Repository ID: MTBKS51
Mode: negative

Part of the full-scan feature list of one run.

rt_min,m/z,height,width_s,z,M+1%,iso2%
2.37,359.050,5.5e0,4,-,-,-
2.37,159.884,3.9e0,3,-,-,-
2.38,102.951,1.3e1,5,-,-,-
2.38,118.991,5.0e0,6,-,-,-
2.39,178.973,6.1e0,3,-,-,-
2.40,163.041,3.2e1,3,-,-,-
2.40,162.891,6.1e0,6,-,-,-
2.40,100.954,3.0e0,4,-,-,-
2.41,565.053,1.2e1,6,-,-,-
2.42,119.053,1.5e1,2,-,-,-
2.43,367.070,3.1e1,4,-,-,-
2.43,142.944,2.7e1,3,-,-,-
2.46,101.025,2.1e1,3,-,-,-
2.46,113.025,1.7e1,3,-,-,-
2.47,161.043,2.9e1,3,-,-,-
2.47,573.123,4.1e0,4,-,-,-
2.49,115.920,5.8e0,5,-,-,-
2.49,102.950,1.5e1,8,-,-,-
2.50,611.140,2.5e1,7,-,-,-
2.53,125.021,9.7e0,3,-,-,-
2.53,132.872,5.1e0,3,-,-,-
2.54,206.977,8.1e0,5,-,-,-
2.54,735.026,3.0e0,5,-,-,-
2.55,611.133,1.6e1,6,-,-,-
2.55,579.021,1.3e1,3,-,-,-
2.55,173.868,6.1e0,6,-,-,-
2.56,103.055,1.9e1,3,-,-,-
2.57,341.087,2.5e1,4,-,-,-
2.57,306.079,8.1e0,4,-,-,-
2.58,504.946,2.6e1,3,-,-,-
2.60,358.033,3.9e1,4,-,-,-
2.61,116.929,2.1e1,12,-,-,-
2.65,481.013,9.9e0,4,-,-,-
2.66,167.035,3.4e1,2,-,-,-
2.67,133.047,1.8e1,2,-,-,-
2.71,421.136,3.2e1,3,-,-,-
2.71,600.030,4.1e0,6,-,-,-
2.71,178.975,4.9e0,5,-,-,-
2.71,316.869,3.0e0,5,-,-,-
2.72,116.929,2.5e1,9,-,-,-
2.72,160.896,5.1e0,4,-,-,-
2.72,132.869,5.1e0,4,-,-,-
2.76,1049.273,1.9e1,6,-,-,-
2.76,268.000,7.1e0,4,-,-,-
2.77,195.971,1.0e1,4,-,-,-
2.77,182.052,6.1e0,4,-,-,-
2.77,556.057,2.0e0,6,-,-,-
2.77,279.959,3.2e1,3,-,-,-
2.77,121.029,3.0e0,4,-,-,-
2.77,250.951,2.0e0,3,-,-,-
2.78,162.988,7.1e0,6,-,-,-
2.82,173.871,7.7e0,4,-,-,-
2.82,1050.304,3.0e0,3,-,-,-
2.84,159.896,5.1e0,3,-,-,-
2.84,833.333,5.1e0,4,-,-,-
2.86,358.029,2.5e1,7,-,-,-
2.86,117.928,4.1e0,6,-,-,-
2.88,113.025,3.0e0,5,-,-,-
2.89,164.891,2.0e0,4,-,-,-
2.91,116.926,1.8e1,7,-,-,-
2.91,178.845,3.0e0,6,-,-,-
2.92,223.057,1.3e1,2,-,-,-
2.92,610.154,3.0e0,3,-,-,-
2.92,571.139,2.0e0,5,-,-,-
2.93,112.986,7.1e0,3,-,-,-
2.93,463.047,3.4e1,2,-,-,-
2.94,103.921,1.2e1,4,-,-,-
2.94,101.025,4.1e0,8,-,-,-
2.95,102.947,1.3e1,3,-,-,-
2.95,464.063,5.1e0,4,-,-,-
2.95,112.989,5.1e0,4,-,-,-
2.97,173.871,5.1e0,4,-,-,-
2.98,121.025,5.1e0,5,-,-,-
2.99,565.052,7.1e0,5,-,-,-
3.01,134.871,9.1e0,7,-,-,-
3.02,161.073,8.1e0,3,-,-,-
3.03,190.931,9.1e0,3,-,-,-
3.03,385.110,4.1e0,4,-,-,-
3.03,566.166,2.0e0,3,-,-,-
3.04,115.924,5.1e0,4,-,-,-
3.04,165.910,3.0e0,6,-,-,-
3.04,921.372,2.0e0,4,-,-,-
3.05,134.984,1.1e1,5,-,-,-
3.05,159.890,5.1e0,5,-,-,-
3.05,151.917,4.1e0,4,-,-,-
3.05,1195.891,3.0e0,5,-,-,-
3.06,385.123,9.1e0,5,-,-,-
3.06,190.923,6.1e0,3,-,-,-
3.08,409.039,8.8e0,4,-,-,-
3.09,655.244,2.0e0,4,-,-,-
3.10,134.989,1.3e1,4,-,-,-
3.10,728.140,2.8e0,4,-,-,-
3.10,178.848,4.1e0,2,-,-,-
3.11,116.929,2.4e1,8,-,-,-
3.13,112.985,6.1e0,5,-,-,-
3.13,829.288,2.0e0,3,-,-,-
3.15,146.936,8.1e0,6,-,-,-
3.15,493.045,3.0e0,4,-,-,-
3.15,121.026,3.0e0,8,-,-,-
3.17,393.096,1.0e1,3,-,-,-
3.18,206.976,7.1e0,7,-,-,-
3.19,102.948,2.2e1,11,-,-,-
3.20,146.939,7.9e0,3,-,-,-
3.21,501.067,3.3e1,2,-,-,-
3.21,109.030,2.7e1,3,-,-,-
3.21,499.135,1.1e1,5,-,-,-
3.21,622.072,5.1e0,3,-,-,-
3.22,117.057,2.1e1,3,-,-,-
3.22,116.051,1.5e1,3,-,-,-
3.23,565.035,2.2e1,3,-,-,-
3.24,135.045,1.9e1,3,-,-,-
3.26,183.015,2.6e1,11,-,-,-
3.26,112.982,3.0e0,5,-,-,-
3.27,514.165,1.9e1,3,-,-,-
3.27,358.025,1.5e1,4,-,-,-
3.27,152.898,5.1e0,5,-,-,-
3.28,179.073,2.4e1,4,-,-,-
3.28,117.928,5.1e0,5,-,-,-
3.31,134.992,1.1e1,11,-,-,-
3.32,159.894,5.1e0,6,-,-,-
3.32,103.921,7.1e0,8,-,-,-
3.34,146.940,9.1e0,5,-,-,-
3.37,784.148,2.6e1,3,-,-,-
3.38,593.021,3.6e1,3,-,-,-
3.38,860.219,3.4e1,3,-,-,-
3.38,564.042,1.3e1,3,-,-,-
3.39,987.233,2.7e1,5,-,-,-
3.39,499.975,2.6e1,4,-,-,-
3.39,563.048,2.3e1,3,-,-,-
3.39,740.952,9.1e0,3,-,-,-
3.39,704.077,9.1e0,4,-,-,-
3.40,862.199,2.0e1,3,-,-,-
3.40,226.882,1.9e1,5,-,-,-
3.40,462.053,1.3e1,4,-,-,-
3.41,818.155,3.6e1,2,-,-,-
3.41,274.995,3.3e1,2,-,-,-
3.42,497.060,2.8e1,4,-,-,-
3.42,311.926,1.5e1,5,-,-,-
3.42,453.046,3.2e1,6,-,-,-
3.42,345.916,2.7e1,4,-,-,-
3.43,471.029,2.0e1,2,-,-,-
3.44,824.163,1.5e1,4,-,-,-
3.45,484.030,1.7e1,4,-,-,-
3.47,478.095,1.7e1,4,-,-,-
3.50,146.941,1.2e1,2,-,-,-
3.51,445.038,1.1e1,4,-,-,-
3.52,784.145,2.8e1,10,-,-,-
3.53,159.893,5.1e0,5,-,-,-
3.53,636.170,1.5e1,4,-,-,-
3.53,1216.913,1.1e1,5,-,-,-
3.54,785.159,8.1e0,4,-,-,-
3.54,1217.941,5.1e0,5,-,-,-
3.56,146.937,7.1e0,5,-,-,-
3.59,162.981,1.1e1,6,-,-,-
3.59,276.157,1.7e1,3,-,-,-
3.59,175.057,1.5e1,3,-,-,-
3.59,103.919,1.3e1,6,-,-,-
3.59,450.054,9.1e0,6,-,-,-
3.59,1377.483,8.4e0,3,2,84,-
3.60,102.950,2.0e1,2,-,-,-
3.61,1288.447,3.0e0,3,-,-,-
3.61,151.913,3.0e0,4,-,-,-
3.62,444.121,6.1e0,4,-,-,-
3.63,449.049,1.3e1,6,-,-,-
3.66,102.947,1.8e1,4,-,-,-
3.66,123.906,5.1e0,4,-,-,-
3.66,190.920,4.1e0,4,-,-,-
3.67,134.984,8.1e0,9,-,-,-
3.69,683.271,3.8e1,4,-,-,-
3.69,206.983,1.1e1,4,-,-,-
3.70,103.924,1.2e1,8,-,-,-
3.70,152.900,6.1e0,4,-,-,-
3.70,178.976,6.8e0,3,-,-,-
3.73,183.011,1.0e1,4,-,-,-
3.74,828.104,1.9e1,2,-,-,-
3.75,841.135,3.5e1,3,-,-,-
3.75,259.083,2.0e1,3,-,-,-
3.75,843.140,1.2e1,3,-,-,-
3.76,161.045,2.5e1,4,-,-,-
3.79,102.952,1.7e1,9,-,-,-
3.79,145.930,8.3e0,4,-,-,-
3.79,118.993,5.0e0,4,-,-,-
3.80,132.869,3.0e0,3,-,-,-
3.81,583.204,3.0e1,4,-,-,-
3.83,534.050,2.6e1,4,-,-,-
3.83,511.981,2.6e1,4,-,-,-
3.83,433.103,2.0e1,5,-,-,-
3.83,415.096,1.2e1,3,-,-,-
3.83,733.270,1.1e1,4,-,-,-
3.83,631.939,7.7e0,3,-,-,-
3.84,862.116,3.6e1,3,-,-,-
3.84,423.093,3.1e1,2,-,-,-
3.84,277.075,2.8e1,3,-,-,-
3.84,923.099,2.6e1,3,-,-,-
3.84,305.970,2.4e1,4,-,-,-
3.84,600.084,2.3e1,3,-,-,-
3.84,113.025,1.6e1,3,-,-,-
3.84,834.157,1.3e1,4,-,-,-
3.85,400.106,3.8e1,3,-,-,-
3.85,529.026,3.3e1,5,-,-,-
3.85,824.647,2.0e1,3,-,-,-
3.85,832.167,1.3e1,4,-,-,-
3.85,115.921,1.1e1,8,-,-,-
3.85,638.962,9.1e0,4,-,-,-
3.86,509.982,3.2e1,4,-,-,-
3.86,183.020,1.5e1,7,-,-,-
3.87,595.169,2.2e1,3,-,-,-
3.88,433.207,1.9e1,5,-,-,-
3.90,755.211,3.2e1,5,-,-,-
3.90,146.941,8.1e0,4,-,-,-
3.92,498.078,1.5e1,3,-,-,-
3.92,993.106,3.8e1,3,-,-,-
3.92,115.924,1.2e1,6,-,-,-
3.93,547.021,3.6e1,4,-,-,-
3.93,571.983,2.4e1,4,-,-,-
3.93,863.175,2.2e1,5,-,-,-
3.93,625.953,1.5e1,2,-,-,-
3.93,856.160,1.3e1,4,-,-,-
3.93,855.130,1.3e1,3,-,-,-
3.94,696.094,7.8e0,5,-,-,-
3.97,662.131,8.4e0,3,-,-,-
3.97,607.160,3.4e1,6,-,-,-
3.97,531.027,2.2e1,4,-,-,-
3.97,990.227,2.2e1,3,-,-,-
3.97,100.932,6.1e0,5,-,-,-
3.98,770.225,2.9e1,3,-,-,-
3.98,827.150,2.9e1,2,-,-,-
3.98,207.055,2.0e1,2,-,-,-
3.99,183.013,1.6e1,6,-,-,-
3.99,779.179,8.1e0,3,-,-,-
4.00,306.078,3.0e1,3,-,-,-
4.00,661.227,2.5e1,4,-,-,-
4.00,209.047,2.0e1,3,-,-,-
4.01,224.142,7.8e0,4,-,-,-
4.02,101.027,1.1e1,3,-,-,-
4.03,797.318,3.2e1,2,-,-,-
4.03,813.330,1.8e1,6,-,-,-
4.03,434.218,1.9e1,4,-,-,-
4.03,649.255,1.1e1,4,-,-,-
4.04,717.277,1.6e1,5,-,-,-
4.05,183.017,1.3e1,9,-,-,-
4.05,115.921,9.1e0,4,-,-,-
4.05,565.162,5.1e0,5,-,-,-
4.06,460.134,2.2e1,4,-,-,-
4.07,218.871,8.1e0,3,-,-,-
4.08,103.919,9.1e0,2,-,-,-
4.08,407.197,8.1e0,4,-,-,-
4.08,112.989,7.1e0,6,-,-,-
4.08,118.992,6.0e0,5,-,-,-
4.09,519.198,1.6e1,4,-,-,-
4.09,206.977,1.2e1,5,-,-,-
4.11,178.984,1.1e1,4,-,-,-
4.11,103.923,6.5e0,4,-,-,-
4.12,419.132,9.9e0,3,-,-,-
4.12,581.180,9.4e0,4,-,-,-
4.13,102.950,2.3e1,16,-,-,-
4.13,534.166,1.9e1,3,-,-,-
4.14,162.980,9.4e0,10,-,-,-
4.14,115.927,9.1e0,3,-,-,-
4.14,262.867,5.1e0,4,-,-,-
4.14,132.876,5.1e0,5,-,-,-
4.14,528.213,4.1e0,3,-,-,-
4.15,433.203,1.3e1,4,-,-,-
4.16,447.055,1.5e1,4,-,-,-
4.17,552.172,1.0e1,3,-,-,-
4.17,650.109,9.1e0,4,-,-,-
4.18,386.113,4.1e0,6,-,-,-
4.19,567.139,1.1e1,3,-,-,-
4.19,207.029,2.1e1,4,-,-,-
4.19,535.165,6.1e0,2,-,-,-
4.19,749.119,4.1e0,5,-,-,-
4.20,163.040,3.7e1,3,-,-,-
4.20,534.181,2.0e1,3,-,-,-
4.20,152.047,1.6e1,3,-,-,-
4.20,150.031,1.1e1,2,-,-,-
4.20,378.979,1.0e1,3,-,-,-
4.20,741.225,1.0e1,3,-,-,-
4.20,439.976,9.7e0,4,-,-,-
4.21,149.025,2.6e1,3,-,-,-
4.22,770.208,1.7e1,3,-,-,-
4.22,146.938,7.9e0,4,-,-,-
4.22,100.934,7.1e0,6,-,-,-
4.22,117.936,5.2e0,9,-,-,-
4.22,156.893,3.0e0,5,-,-,-
4.23,431.191,1.2e1,4,-,-,-
4.23,206.971,1.0e1,5,-,-,-
4.25,293.166,9.7e0,3,-,-,-
4.25,734.068,7.7e0,5,-,-,-
4.26,116.051,2.0e1,3,-,-,-
4.26,519.172,1.9e1,3,-,-,-
4.27,202.052,3.9e1,2,-,-,-
4.27,232.060,2.0e1,5,-,-,-
4.27,701.082,1.2e1,5,-,-,-
4.28,391.085,2.8e1,3,-,-,-
4.30,113.025,2.8e1,3,-,-,-
4.30,479.980,1.4e1,4,-,-,-
4.30,385.119,1.3e1,5,-,-,-
4.31,101.940,4.1e0,3,-,-,-
4.32,103.919,8.1e0,2,-,-,-
4.33,535.190,2.9e1,3,-,-,-
4.33,145.936,8.1e0,3,-,-,-
4.34,481.074,8.1e0,4,-,-,-
4.35,102.949,1.7e1,4,-,-,-
4.35,358.032,7.1e0,2,-,-,-
4.36,830.152,3.0e0,4,-,-,-
4.37,943.336,2.4e1,5,-,-,-
4.38,102.946,1.6e1,5,-,-,-
4.38,432.203,1.3e1,4,-,-,-
4.38,134.989,1.1e1,4,-,-,-
4.38,103.922,9.1e0,5,-,-,-
4.38,756.219,8.1e0,2,-,-,-
4.39,179.055,2.6e1,3,-,-,-
4.39,815.328,6.7e0,4,-,-,-
4.40,431.190,3.6e1,3,-,-,-
4.40,611.185,3.3e1,2,-,-,-
4.40,119.035,1.0e1,4,-,-,-
4.40,362.182,4.8e0,3,-,-,-
4.41,183.018,1.5e1,14,-,-,-
4.41,115.920,9.1e0,5,-,-,-
4.42,101.941,3.0e0,5,-,-,-
4.43,777.276,3.2e1,4,-,-,-
4.43,763.265,6.4e0,3,-,-,-
4.44,740.228,2.4e1,3,-,-,-
4.45,134.990,1.0e1,13,-,-,-
4.45,103.917,9.1e0,4,-,-,-
4.46,358.042,5.1e0,5,-,-,-
4.46,190.878,3.0e0,4,-,-,-
4.47,727.224,1.3e1,4,-,-,-
4.47,403.119,1.1e1,3,-,-,-
4.47,432.038,1.1e1,4,-,-,-
4.47,118.991,6.1e0,3,-,-,-
4.49,829.315,3.1e1,5,-,-,-
4.49,162.981,1.0e1,4,-,-,-
4.51,137.012,3.7e1,6,-,-,-
4.51,358.031,2.5e1,3,-,-,-
4.51,479.484,1.5e1,3,-,-,-
4.52,283.999,3.2e1,3,-,-,-
4.52,777.266,2.0e1,4,-,-,-
4.52,152.897,2.6e1,3,-,-,-
4.52,692.897,1.3e1,5,-,-,-
4.53,529.977,3.5e1,4,-,-,-
4.53,196.880,9.0e0,4,-,-,-
4.54,739.202,2.4e1,4,-,-,-
4.56,916.175,2.7e1,3,-,-,-
4.56,581.193,2.5e1,3,1,28,-
4.56,729.245,7.1e0,4,-,-,-
4.57,183.018,2.0e1,3,-,-,-
4.57,103.920,1.1e1,8,-,-,-
4.57,825.309,1.7e1,3,-,-,-
4.58,593.165,1.9e1,5,-,-,-
4.61,681.079,2.4e1,3,-,-,-
4.61,1210.212,1.3e1,2,-,-,-
4.61,919.657,1.2e1,2,-,-,-
4.62,682.065,1.0e1,4,-,-,-
4.62,575.296,5.1e0,5,-,-,-
4.62,636.268,4.1e0,5,-,-,-
4.63,907.338,1.9e1,4,-,-,-
4.63,687.093,9.7e0,4,-,-,-
4.63,714.030,4.1e0,4,-,-,-
4.63,576.409,6.6e0,4,-,-,-
4.65,566.187,3.7e1,4,-,-,-
4.65,633.264,2.0e1,3,-,-,-
4.65,991.387,1.3e1,4,-,-,-
4.68,618.109,2.6e1,3,-,-,-
4.68,307.188,1.0e1,3,-,-,-
4.68,178.982,7.1e0,4,-,-,-
4.69,510.192,1.4e1,4,-,-,-
4.69,345.110,1.0e1,3,-,-,-
4.69,174.870,5.1e0,5,-,-,-
4.70,419.127,2.4e1,3,-,-,-
4.70,102.951,2.0e1,5,-,-,-
4.70,206.975,1.4e1,4,-,-,-
4.70,103.922,1.1e1,6,-,-,-
4.70,101.936,7.1e0,3,-,-,-
4.71,480.064,2.1e1,3,-,-,-
4.71,759.256,8.1e0,8,-,-,-
4.71,622.122,8.1e0,4,-,-,-
4.72,783.302,1.8e1,3,-,-,-
4.72,146.939,1.0e1,6,-,-,-
4.73,161.048,1.1e1,4,-,-,-
4.74,593.152,3.0e0,3,-,-,-
4.74,555.230,1.6e1,6,-,-,-
4.74,965.310,4.1e0,3,-,-,-
4.76,178.976,1.0e1,6,-,-,-
4.77,480.077,1.2e1,5,-,-,-
4.77,687.215,4.1e0,5,-,-,-
4.77,190.926,4.1e0,4,-,-,-
4.78,474.153,1.8e1,5,-,-,-
4.78,183.012,1.4e1,7,-,-,-
4.79,371.110,2.7e1,3,-,-,-
4.79,535.167,2.0e1,6,-,-,-
4.79,360.161,6.1e0,4,-,-,-
4.80,558.074,2.7e1,5,-,-,-
4.80,678.998,2.4e1,4,-,-,-
4.80,112.983,8.1e0,6,-,-,-
4.80,857.304,7.1e0,7,-,-,-
4.81,559.063,2.9e1,3,-,-,-
4.81,101.025,2.1e1,5,-,-,-
4.81,679.992,8.8e0,5,-,-,-
4.82,753.229,3.4e1,4,-,-,-
